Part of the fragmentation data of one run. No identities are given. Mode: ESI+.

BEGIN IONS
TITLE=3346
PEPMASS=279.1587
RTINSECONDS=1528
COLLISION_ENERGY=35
237.9008 100
205.0144 88
167.0567 29
148.9405 28
260.8371 25
255.2281 6
END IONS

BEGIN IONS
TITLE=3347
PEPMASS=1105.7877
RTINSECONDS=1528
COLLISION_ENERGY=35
1087.3054 100
1078.4233 30
END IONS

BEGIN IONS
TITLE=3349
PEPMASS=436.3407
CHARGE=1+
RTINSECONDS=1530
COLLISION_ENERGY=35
391.0932 100
390.3928 23
394.9026 7
418.9516 6
278.8898 6
END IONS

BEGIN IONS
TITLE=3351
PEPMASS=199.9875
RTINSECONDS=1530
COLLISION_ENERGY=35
158.8826 100
END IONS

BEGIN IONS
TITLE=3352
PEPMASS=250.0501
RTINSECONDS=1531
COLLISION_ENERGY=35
208.9310 100
226.9888 23
233.9800 9
231.9417 7
END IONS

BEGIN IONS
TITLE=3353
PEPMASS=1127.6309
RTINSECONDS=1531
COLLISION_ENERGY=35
1053.8572 100
1099.1895 39
END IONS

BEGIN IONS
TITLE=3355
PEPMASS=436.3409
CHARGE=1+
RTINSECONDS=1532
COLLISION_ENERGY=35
391.0494 100
148.9279 7
418.1870 6
END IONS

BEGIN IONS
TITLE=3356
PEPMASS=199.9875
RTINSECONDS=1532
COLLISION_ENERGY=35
158.9551 100
181.8764 5
END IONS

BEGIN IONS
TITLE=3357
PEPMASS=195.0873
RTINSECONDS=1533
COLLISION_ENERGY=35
138.0091 100
176.9951 25
89.0230 8
133.0428 5
END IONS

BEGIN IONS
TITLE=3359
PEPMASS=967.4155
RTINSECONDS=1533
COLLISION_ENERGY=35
923.5401 100
902.4859 77
867.7964 63
806.6915 44
920.7634 35
949.9519 21
948.9878 20
END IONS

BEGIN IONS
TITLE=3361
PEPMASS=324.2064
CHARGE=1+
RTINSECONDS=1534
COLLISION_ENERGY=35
268.1648 100
END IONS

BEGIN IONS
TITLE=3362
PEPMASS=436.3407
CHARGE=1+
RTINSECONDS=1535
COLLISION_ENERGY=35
390.9721 100
417.9698 6
END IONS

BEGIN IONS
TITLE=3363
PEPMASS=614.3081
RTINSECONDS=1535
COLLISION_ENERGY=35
572.5545 100
568.0143 50
568.7799 40
596.0571 40
543.0646 36
586.8884 36
585.9910 31
441.3807 30
528.1208 26
524.1667 25
499.3680 20
485.0937 19
570.4440 17
372.3096 11
END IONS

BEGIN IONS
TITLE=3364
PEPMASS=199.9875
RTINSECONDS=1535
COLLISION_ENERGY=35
158.9150 100
END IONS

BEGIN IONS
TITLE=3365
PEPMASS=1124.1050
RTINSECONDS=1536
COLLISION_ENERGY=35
1123.2441 100
END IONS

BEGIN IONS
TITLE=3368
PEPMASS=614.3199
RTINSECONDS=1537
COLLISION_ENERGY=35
596.0798 100
597.1284 66
441.3561 34
552.5743 27
551.1127 23
575.8431 22
574.1378 20
568.2231 17
572.7648 15
529.5756 13
285.1307 13
578.9588 9
315.3252 8
586.3124 7
END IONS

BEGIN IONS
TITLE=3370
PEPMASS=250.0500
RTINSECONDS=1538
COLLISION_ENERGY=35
208.9968 100
226.9499 26
172.9757 8
232.0013 7
233.9100 4
END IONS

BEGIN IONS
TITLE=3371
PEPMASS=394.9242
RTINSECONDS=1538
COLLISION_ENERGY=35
381.0686 100
349.1664 94
353.9337 89
377.3474 85
367.0137 79
348.3939 79
376.4596 67
338.9279 61
336.0663 44
368.9333 41
311.3689 37
351.2029 37
323.7710 31
293.1772 29
END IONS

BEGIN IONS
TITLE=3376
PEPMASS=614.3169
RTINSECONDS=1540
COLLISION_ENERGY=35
595.9338 100
569.4654 44
596.8604 39
178.2299 34
570.7054 29
576.1708 20
578.0770 18
339.3278 14
590.8082 14
400.9890 11
593.6528 11
556.9286 10
598.8308 10
541.8045 9
END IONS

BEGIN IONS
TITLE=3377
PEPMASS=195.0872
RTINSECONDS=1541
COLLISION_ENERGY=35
137.9812 100
176.9299 26
150.9990 10
89.0045 10
132.9229 7
END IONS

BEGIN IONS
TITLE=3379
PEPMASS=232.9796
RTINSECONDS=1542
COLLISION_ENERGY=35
191.7957 100
209.7658 18
217.9368 11
END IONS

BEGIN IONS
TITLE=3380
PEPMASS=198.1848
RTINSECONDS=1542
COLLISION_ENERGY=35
96.9489 100
83.0306 95
80.9355 70
106.9840 68
68.9687 56
121.0914 53
156.9701 50
95.0736 49
110.9855 44
93.0441 39
180.1186 39
113.9423 36
100.0809 29
78.9522 22
END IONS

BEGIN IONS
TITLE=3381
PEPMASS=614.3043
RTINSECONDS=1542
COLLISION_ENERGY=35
601.7007 100
596.0284 45
568.2004 37
611.8116 35
596.8586 21
583.7591 21
571.6205 21
598.9533 20
485.3475 15
550.5014 12
205.0676 12
343.2980 12
572.6381 10
END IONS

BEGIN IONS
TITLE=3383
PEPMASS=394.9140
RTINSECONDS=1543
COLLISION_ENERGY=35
377.2865 100
293.2462 77
353.8620 65
379.2090 58
331.0970 49
349.1584 44
351.1825 42
278.9687 42
239.8843 35
359.9081 33
378.0612 24
354.7940 24
173.1653 22
359.1415 21
END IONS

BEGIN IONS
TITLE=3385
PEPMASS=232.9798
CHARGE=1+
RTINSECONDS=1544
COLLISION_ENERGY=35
191.8184 100
209.8599 19
218.0165 13
END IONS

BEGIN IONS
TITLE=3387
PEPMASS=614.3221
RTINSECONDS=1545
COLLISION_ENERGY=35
598.3783 100
596.9564 88
280.9839 40
570.9198 37
586.6653 32
572.7974 32
558.9075 31
358.1395 30
595.7323 27
599.2964 19
552.6458 14
514.8436 12
445.3379 12
521.7912 9
END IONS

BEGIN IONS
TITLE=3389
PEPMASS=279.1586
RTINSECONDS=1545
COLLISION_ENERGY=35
204.8611 100
237.9429 60
260.9416 45
148.9615 39
166.9740 37
255.1953 8
201.0306 8
250.9298 5
233.0599 4
END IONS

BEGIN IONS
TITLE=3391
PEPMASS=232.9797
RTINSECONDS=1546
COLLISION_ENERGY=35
191.8514 100
209.8673 17
217.9844 12
END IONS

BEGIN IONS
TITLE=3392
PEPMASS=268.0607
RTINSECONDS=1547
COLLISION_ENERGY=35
212.0881 100
249.9976 22
226.9796 19
END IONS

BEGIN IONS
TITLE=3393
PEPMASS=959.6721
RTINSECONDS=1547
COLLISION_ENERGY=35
931.5883 100
941.8049 38
END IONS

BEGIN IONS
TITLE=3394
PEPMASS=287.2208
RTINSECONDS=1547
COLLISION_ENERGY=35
271.0687 100
269.1904 88
225.0954 66
246.0650 53
278.8231 30
241.1805 28
187.0545 28
270.1968 26
259.0023 24
203.1252 21
268.3339 17
273.0529 14
160.9441 14
199.1850 13
END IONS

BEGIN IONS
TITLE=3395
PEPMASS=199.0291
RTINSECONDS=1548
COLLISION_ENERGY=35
158.0118 100
83.0083 85
97.0932 76
111.0768 76
107.0273 60
95.0306 51
120.9744 50
93.0368 45
69.0111 45
100.0632 32
113.9732 31
80.9446 30
163.1406 27
67.0104 27
END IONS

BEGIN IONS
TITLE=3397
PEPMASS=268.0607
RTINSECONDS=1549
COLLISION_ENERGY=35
212.1102 100
249.9413 25
226.8047 16
252.1537 11
244.9146 8
END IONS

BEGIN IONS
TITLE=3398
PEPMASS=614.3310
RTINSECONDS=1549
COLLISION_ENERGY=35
596.0342 100
600.1871 85
595.2379 79
597.0921 67
371.9248 45
567.6622 36
200.2219 30
482.0790 30
506.5110 24
599.2068 21
552.2259 18
553.0678 15
369.1113 14
591.3518 12
END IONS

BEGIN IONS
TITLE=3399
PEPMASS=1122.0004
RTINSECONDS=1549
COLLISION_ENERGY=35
990.1263 100
890.2441 36
878.1100 23
790.0504 10
766.2013 8
991.1741 8
1103.5042 8
778.0724 8
879.2267 7
667.0609 6
791.3161 5
745.8582 4
END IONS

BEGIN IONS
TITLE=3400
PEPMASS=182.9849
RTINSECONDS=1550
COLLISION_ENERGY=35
141.8523 100
END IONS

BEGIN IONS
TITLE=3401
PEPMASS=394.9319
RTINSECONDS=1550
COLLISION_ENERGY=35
377.2212 100
348.9478 66
350.8810 61
324.2159 58
307.0839 45
354.0585 39
177.1123 30
364.7348 30
336.9464 26
253.9679 23
147.1241 23
378.8678 21
379.7557 17
280.0484 12
END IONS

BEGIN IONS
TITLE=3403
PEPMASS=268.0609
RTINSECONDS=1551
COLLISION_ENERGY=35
212.1536 100
250.1045 23
226.9429 18
END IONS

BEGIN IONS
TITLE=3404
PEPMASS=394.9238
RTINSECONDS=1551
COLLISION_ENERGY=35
353.8573 100
376.6803 61
151.1619 43
199.2080 28
299.1259 23
379.1922 20
351.0460 18
377.2898 18
323.2917 14
337.6940 12
381.2007 9
229.0302 8
349.2709 8
267.1101 7
END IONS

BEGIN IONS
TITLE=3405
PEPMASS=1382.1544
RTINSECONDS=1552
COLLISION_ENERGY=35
1297.5438 100
END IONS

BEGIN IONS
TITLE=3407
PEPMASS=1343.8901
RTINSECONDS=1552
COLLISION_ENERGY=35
1344.3804 100
END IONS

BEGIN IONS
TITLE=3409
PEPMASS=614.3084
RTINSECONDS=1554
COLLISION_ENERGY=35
572.8002 100
595.4130 76
596.3883 71
597.1481 69
552.6415 56
525.1276 35
540.8756 30
568.1148 25
507.8843 24
529.0731 22
496.1144 21
485.7541 20
519.5233 17
375.2797 17
END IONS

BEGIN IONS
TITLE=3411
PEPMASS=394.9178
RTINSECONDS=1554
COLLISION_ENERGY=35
348.9561 100
351.3158 64
281.7548 47
305.0816 46
353.9660 38
383.4007 32
377.3814 31
263.1460 23
261.0761 20
155.1928 20
241.0023 18
187.1509 16
359.2675 15
345.1174 13
END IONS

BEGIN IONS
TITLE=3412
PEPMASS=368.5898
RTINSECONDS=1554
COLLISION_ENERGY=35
327.2775 100
350.2893 55
351.2381 16
179.0338 11
291.2541 11
187.0778 8
310.0874 8
313.3060 7
332.6879 7
340.3526 7
177.1224 6
235.1296 6
END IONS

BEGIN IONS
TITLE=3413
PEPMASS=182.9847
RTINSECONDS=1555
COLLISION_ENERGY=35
141.9359 100
END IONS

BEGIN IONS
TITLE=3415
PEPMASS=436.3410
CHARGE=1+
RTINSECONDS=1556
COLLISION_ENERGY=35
390.9858 100
END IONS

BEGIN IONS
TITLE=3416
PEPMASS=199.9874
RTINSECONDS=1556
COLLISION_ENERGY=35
158.9363 100
END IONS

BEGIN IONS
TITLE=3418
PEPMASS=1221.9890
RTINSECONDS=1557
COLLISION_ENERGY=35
1090.0798 100
990.0867 60
878.0164 29
978.1758 19
889.9834 18
1091.1311 15
979.2452 13
879.1992 11
766.1683 10
991.1101 10
778.1400 9
866.1029 5
END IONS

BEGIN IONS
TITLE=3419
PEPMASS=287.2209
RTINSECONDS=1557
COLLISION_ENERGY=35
268.8406 100
245.9201 79
225.0231 66
271.0052 42
222.9903 35
270.1385 32
259.1261 23
227.2619 17
251.2747 17
199.1398 15
187.0543 13
215.2370 12
162.8855 11
173.0585 11
END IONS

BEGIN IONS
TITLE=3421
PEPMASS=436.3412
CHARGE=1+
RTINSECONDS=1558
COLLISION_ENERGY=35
391.1443 100
394.7408 8
417.9391 4
END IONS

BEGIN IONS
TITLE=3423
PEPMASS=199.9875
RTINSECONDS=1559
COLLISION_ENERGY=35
158.8756 100
END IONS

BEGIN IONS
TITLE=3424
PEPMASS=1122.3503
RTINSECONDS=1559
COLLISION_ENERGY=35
990.1282 100
890.2150 90
991.0955 56
877.9667 21
891.3876 17
970.1536 12
666.0790 12
879.2701 11
778.0582 10
1113.2628 7
654.2633 7
667.0659 6
637.8576 4
END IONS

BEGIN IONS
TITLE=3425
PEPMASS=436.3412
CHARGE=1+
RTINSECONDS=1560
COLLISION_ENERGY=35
392.1155 100
419.2406 26
390.8537 21
396.0435 16
420.1057 6
END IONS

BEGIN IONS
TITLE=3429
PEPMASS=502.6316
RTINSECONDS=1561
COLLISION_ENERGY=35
483.8969 100
485.1469 55
473.8410 44
494.0096 42
302.1801 41
455.8752 30
456.8902 27
467.2995 24
487.7572 17
363.9563 14
475.0406 11
430.0679 8
236.9835 8
476.7689 8
END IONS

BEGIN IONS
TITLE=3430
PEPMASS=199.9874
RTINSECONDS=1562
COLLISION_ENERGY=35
158.8701 100
END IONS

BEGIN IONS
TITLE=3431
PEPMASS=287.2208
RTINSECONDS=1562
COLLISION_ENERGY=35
269.1500 100
246.0696 54
270.9350 35
224.9817 27
187.0033 21
243.1144 14
251.2772 12
241.1926 11
222.9687 11
175.0150 10
272.8794 9
199.0639 7
277.2039 7
192.8992 7
END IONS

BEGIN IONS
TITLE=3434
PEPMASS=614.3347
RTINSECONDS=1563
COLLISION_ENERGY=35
608.1425 100
595.7072 87
534.9656 57
539.1361 47
547.1307 38
596.7847 33
544.1129 31
527.4168 28
520.9511 26
534.0500 22
588.9545 20
586.1719 20
598.8723 14
516.9277 13
END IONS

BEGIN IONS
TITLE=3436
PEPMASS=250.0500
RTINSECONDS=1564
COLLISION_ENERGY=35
208.9065 100
226.8950 24
173.0311 9
233.9860 8
232.0329 6
END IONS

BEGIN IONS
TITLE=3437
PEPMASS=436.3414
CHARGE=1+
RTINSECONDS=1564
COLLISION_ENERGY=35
391.9183 100
390.8888 17
419.0475 11
419.9132 7
413.2906 5
366.8330 4
END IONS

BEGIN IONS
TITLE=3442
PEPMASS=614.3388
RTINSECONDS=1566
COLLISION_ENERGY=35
595.7866 100
567.7729 64
597.2177 59
572.9385 30
252.0053 29
272.3140 26
569.2049 25
524.5865 22
555.6854 21
570.7370 20
523.8128 17
496.2380 9
577.7906 8
309.3237 7
END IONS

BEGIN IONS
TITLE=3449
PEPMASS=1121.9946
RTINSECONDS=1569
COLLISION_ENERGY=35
990.2188 100
890.1589 24
877.8313 23
778.2075 19
991.0962 14
858.2635 10
878.4319 8
970.2413 6
765.9658 5
790.1637 5
870.2115 5
END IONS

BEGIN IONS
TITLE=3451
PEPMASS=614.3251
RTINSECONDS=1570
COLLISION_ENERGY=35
592.4926 100
573.0364 79
593.8214 70
596.5721 62
498.0692 56
570.6578 50
590.5613 45
595.5768 37
577.6891 31
572.4162 19
568.5255 18
264.8083 14
509.2051 13
567.6198 12
END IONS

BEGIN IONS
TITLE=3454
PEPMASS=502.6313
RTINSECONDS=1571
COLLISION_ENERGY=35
484.8137 100
483.4275 27
493.4792 24
459.1296 18
460.9308 18
341.4221 12
461.9271 11
457.2295 10
487.2755 9
428.0712 6
427.1379 5
348.0889 5
END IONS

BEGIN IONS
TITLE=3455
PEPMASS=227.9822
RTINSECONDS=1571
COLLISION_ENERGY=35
186.8507 100
210.1441 8
END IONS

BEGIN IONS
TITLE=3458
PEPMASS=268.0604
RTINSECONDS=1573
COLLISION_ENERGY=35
212.1192 100
226.9128 25
249.9741 16
244.8822 5
END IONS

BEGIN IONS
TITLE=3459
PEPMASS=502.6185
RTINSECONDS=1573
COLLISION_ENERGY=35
484.0824 100
432.9838 72
396.8696 55
241.2316 46
456.0189 37
485.0976 32
459.3105 30
402.1922 28
460.7668 24
485.8328 20
428.3706 19
438.2843 17
406.0098 16
154.0550 16
END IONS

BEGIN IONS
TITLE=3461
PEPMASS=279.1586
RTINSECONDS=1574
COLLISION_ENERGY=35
204.7715 100
237.8292 93
148.9545 41
166.9662 33
260.9346 23
234.9858 5
263.8098 4
END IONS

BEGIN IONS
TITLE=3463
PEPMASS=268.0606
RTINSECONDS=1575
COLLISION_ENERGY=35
212.1398 100
226.9322 19
249.8274 17
251.7188 4
END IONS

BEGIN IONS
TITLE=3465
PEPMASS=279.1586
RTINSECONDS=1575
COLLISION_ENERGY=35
237.7854 100
205.0233 77
149.0391 41
166.9244 39
260.9758 23
233.0781 6
201.1602 6
221.1838 5
262.9708 4
255.9816 4
END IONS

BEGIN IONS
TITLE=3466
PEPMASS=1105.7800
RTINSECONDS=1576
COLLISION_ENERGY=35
1082.2168 100
END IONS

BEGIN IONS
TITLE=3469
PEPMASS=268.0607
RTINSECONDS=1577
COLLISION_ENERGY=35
212.0808 100
226.8679 17
250.0961 12
249.3154 11
256.2503 5
237.9777 5
252.1282 4
END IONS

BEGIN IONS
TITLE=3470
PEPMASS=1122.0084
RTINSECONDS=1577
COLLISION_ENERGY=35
990.1003 100
890.2504 53
878.0760 33
991.2999 27
778.1978 19
879.0110 14
790.2057 14
766.1655 7
653.9596 5
666.0513 4
END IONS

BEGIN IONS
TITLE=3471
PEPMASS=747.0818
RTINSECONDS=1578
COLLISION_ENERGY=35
638.8577 100
739.6674 98
701.2752 80
700.4587 72
534.9536 61
648.1412 46
END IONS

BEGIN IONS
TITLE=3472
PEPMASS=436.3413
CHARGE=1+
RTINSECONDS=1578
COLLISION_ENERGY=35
392.1054 100
395.8670 22
418.6808 18
391.2312 15
419.4774 11
401.1805 6
407.8117 6
148.9413 4
END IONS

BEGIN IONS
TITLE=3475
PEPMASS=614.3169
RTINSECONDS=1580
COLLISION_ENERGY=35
595.9977 100
570.5897 58
525.4063 41
596.9700 39
231.2478 38
583.6631 36
545.8882 31
558.0822 20
568.1588 16
END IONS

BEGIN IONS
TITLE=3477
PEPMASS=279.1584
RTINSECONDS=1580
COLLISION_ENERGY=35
237.8647 100
204.8922 92
149.0643 41
261.0414 40
166.9987 35
223.2714 4
END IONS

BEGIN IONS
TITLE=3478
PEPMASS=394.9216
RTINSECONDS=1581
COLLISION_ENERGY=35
376.9053 100
353.9164 68
390.9258 50
366.9892 39
149.0843 30
245.2280 24
349.1620 23
198.8503 20
259.0873 19
350.9865 18
150.0209 15
208.1078 12
193.8589 12
263.2768 12
END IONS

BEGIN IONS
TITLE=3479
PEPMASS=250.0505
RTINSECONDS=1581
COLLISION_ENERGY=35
209.0074 100
226.9446 31
173.0367 8
233.9956 7
193.0350 4
END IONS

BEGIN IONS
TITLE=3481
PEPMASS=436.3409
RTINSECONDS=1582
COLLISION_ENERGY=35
391.1412 100
390.4137 11
148.8482 6
395.0936 6
END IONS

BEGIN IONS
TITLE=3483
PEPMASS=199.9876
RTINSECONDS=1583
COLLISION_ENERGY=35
158.8780 100
END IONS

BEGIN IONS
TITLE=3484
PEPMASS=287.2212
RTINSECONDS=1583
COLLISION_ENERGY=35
245.8216 100
270.8547 71
269.2941 51
268.3326 42
223.0119 35
224.9822 34
199.0376 25
162.9884 23
246.8993 17
256.9580 17
174.9724 16
216.9394 15
182.8689 13
200.0720 13
END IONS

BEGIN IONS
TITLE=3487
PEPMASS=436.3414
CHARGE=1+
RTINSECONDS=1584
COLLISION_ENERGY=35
391.1064 100
390.3836 14
395.1975 6
END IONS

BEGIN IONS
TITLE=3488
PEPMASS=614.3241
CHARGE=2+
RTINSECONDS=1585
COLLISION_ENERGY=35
595.9838 100
596.8638 63
568.9199 48
541.4473 44
634.0432 39
573.1323 37
449.1049 31
770.0217 26
573.9238 20
177.2923 19
616.9097 14
501.7761 14
579.7861 14
567.6412 11
END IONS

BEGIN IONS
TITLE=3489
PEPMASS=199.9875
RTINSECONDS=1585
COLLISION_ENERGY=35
158.8603 100
END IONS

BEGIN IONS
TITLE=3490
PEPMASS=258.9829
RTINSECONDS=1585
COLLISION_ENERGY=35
217.8730 100
240.9975 8
185.0706 4
END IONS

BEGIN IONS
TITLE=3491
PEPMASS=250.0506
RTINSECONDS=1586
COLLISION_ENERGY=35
208.9406 100
226.9230 25
172.9643 7
233.9534 5
231.9000 5
END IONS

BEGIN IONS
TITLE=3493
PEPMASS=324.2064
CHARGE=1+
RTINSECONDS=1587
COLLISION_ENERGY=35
268.1763 100
END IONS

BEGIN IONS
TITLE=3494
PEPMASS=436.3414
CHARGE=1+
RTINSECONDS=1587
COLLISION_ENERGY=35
391.1460 100
390.2931 13
418.2095 9
394.8279 4
149.1235 4
END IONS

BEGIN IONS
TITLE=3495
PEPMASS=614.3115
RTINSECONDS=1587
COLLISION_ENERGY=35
595.7310 100
597.0638 39
311.3624 22
577.8386 20
572.2782 9
552.3540 6
603.4526 5
END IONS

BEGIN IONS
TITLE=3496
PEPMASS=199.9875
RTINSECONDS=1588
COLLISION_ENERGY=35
158.9393 100
END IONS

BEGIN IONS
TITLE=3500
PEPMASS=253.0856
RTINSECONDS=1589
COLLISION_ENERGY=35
151.0621 100
235.1427 94
211.8885 62
225.1738 60
197.1568 55
238.1803 46
207.2197 30
195.0522 30
211.1961 19
234.1848 16
165.1719 8
196.1509 8
167.1683 8
228.7467 8
END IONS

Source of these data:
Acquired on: LTQ-FT (Thermo Fisher Scientific)
Run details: a blank or control run
Title: LC-MS analysis of parsley
Accession: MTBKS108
